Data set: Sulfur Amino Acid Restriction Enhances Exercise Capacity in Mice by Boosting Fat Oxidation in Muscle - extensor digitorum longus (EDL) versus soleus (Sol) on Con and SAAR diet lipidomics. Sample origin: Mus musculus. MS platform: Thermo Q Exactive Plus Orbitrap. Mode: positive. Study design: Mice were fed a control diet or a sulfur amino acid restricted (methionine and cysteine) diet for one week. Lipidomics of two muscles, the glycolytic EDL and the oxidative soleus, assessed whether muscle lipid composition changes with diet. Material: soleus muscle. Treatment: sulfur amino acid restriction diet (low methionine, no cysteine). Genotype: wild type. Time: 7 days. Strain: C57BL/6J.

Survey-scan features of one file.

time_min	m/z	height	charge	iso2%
16.69	462.430	3.6e5	-	-
16.71	830.707	2.4e6	1	-
16.71	806.620	1.6e6	1	-
16.71	719.515	1.1e6	1	-
16.71	910.704	7.1e5	1	-
16.71	772.273	6.8e5	1	44
16.71	535.883	6.8e5	-	-
16.71	776.784	5.2e5	1	-
16.71	826.610	4.5e5	-	-
16.71	571.354	3.6e5	-	-
16.71	784.676	3.6e5	-	-
16.71	986.764	3.4e5	1	-
16.71	846.862	3.3e5	-	-
16.71	646.577	3.3e5	-	-
16.74	944.754	2.2e6	1	-
16.74	809.584	1.5e6	1	-
16.74	896.688	1.2e6	1	-
16.74	626.571	1.2e6	1	-
16.74	820.636	1.1e6	1	-
16.74	852.688	5.9e5	1	-
16.74	690.566	5.0e5	-	-
16.74	984.905	4.4e5	1	-
16.74	788.752	3.7e5	-	-
16.74	899.695	3.4e5	-	-
16.76	634.613	1.8e6	1	-
16.76	903.747	7.6e5	-	-
16.76	754.739	3.1e5	-	-
16.78	906.259	2.1e6	1	58
16.78	640.551	1.4e6	1	-
16.78	934.734	1.1e6	1	-
16.78	752.639	8.9e5	1	-
16.78	929.763	7.9e5	-	-
16.78	616.602	5.9e5	1	-
16.78	776.714	3.7e5	-	-
16.78	851.696	3.6e5	-	-
16.78	523.508	3.5e5	-	-
16.81	706.597	1.4e6	-	-
16.81	683.521	1.2e6	1	-
16.81	879.747	1.2e6	-	-
16.81	762.661	1.1e6	1	-
16.81	866.707	6.1e5	1	-
16.81	642.509	5.1e5	-	-
16.81	816.671	4.4e5	-	-
16.81	743.593	3.9e5	-	-
16.81	669.543	3.9e5	-	-
16.81	864.690	3.7e5	1	-
16.81	898.729	3.0e5	-	-
16.83	685.208	2.9e6	1	58
16.83	479.280	2.7e6	1	-
16.83	828.649	2.2e6	1	19
16.83	760.644	2.1e6	1	-
16.83	874.712	1.8e6	1	-
16.83	842.707	1.1e6	1	-
16.83	802.631	6.5e5	1	-
16.83	774.316	4.6e5	-	-
16.83	468.111	4.0e5	-	-
16.85	740.639	2.2e6	1	12
16.85	824.697	1.6e6	1	-
16.85	652.587	7.3e5	1	-
16.85	714.602	4.4e5	-	-
16.88	706.742	1.0e6	1	-
16.88	529.461	8.2e5	1	-
16.88	910.734	7.9e5	-	-
16.88	784.763	5.7e5	1	-
16.88	697.660	4.6e5	1	-
16.88	798.780	4.4e5	1	-
16.88	540.535	4.2e5	-	-
16.88	918.694	3.8e5	1	-
16.88	689.716	3.5e5	-	-
16.88	776.821	3.5e5	-	-
16.88	467.373	3.4e5	-	-
16.90	778.655	1.1e6	1	-
16.90	960.749	1.1e6	1	-
16.90	815.716	8.2e5	1	-
16.90	255.210	7.9e5	-	-
16.90	714.685	6.9e5	1	-
16.90	836.695	5.6e5	1	-
16.90	716.582	4.1e5	-	-
16.92	709.717	1.1e6	1	-
16.92	644.595	9.0e5	1	-
16.92	925.709	5.5e5	1	-
16.92	723.733	4.1e5	-	-
16.92	555.534	3.7e5	-	-
16.92	909.717	3.3e5	-	-
16.95	870.694	3.0e6	1	18
16.95	313.273	1.2e6	1	-
16.95	341.304	9.7e5	1	-
16.95	784.665	5.2e5	1	-
16.95	894.695	4.7e5	-	-
16.95	896.710	4.4e5	1	-
16.97	666.566	2.9e6	1	10
16.97	735.733	2.1e6	1	12
16.97	670.610	1.9e6	1	-
16.97	264.268	9.4e5	-	-
16.97	721.717	7.6e5	1	-
16.97	597.545	4.1e5	-	-
16.97	656.583	3.3e5	-	-
16.97	712.644	3.2e5	-	-
16.99	826.713	1.0e6	-	-
16.99	698.629	1.0e6	1	-
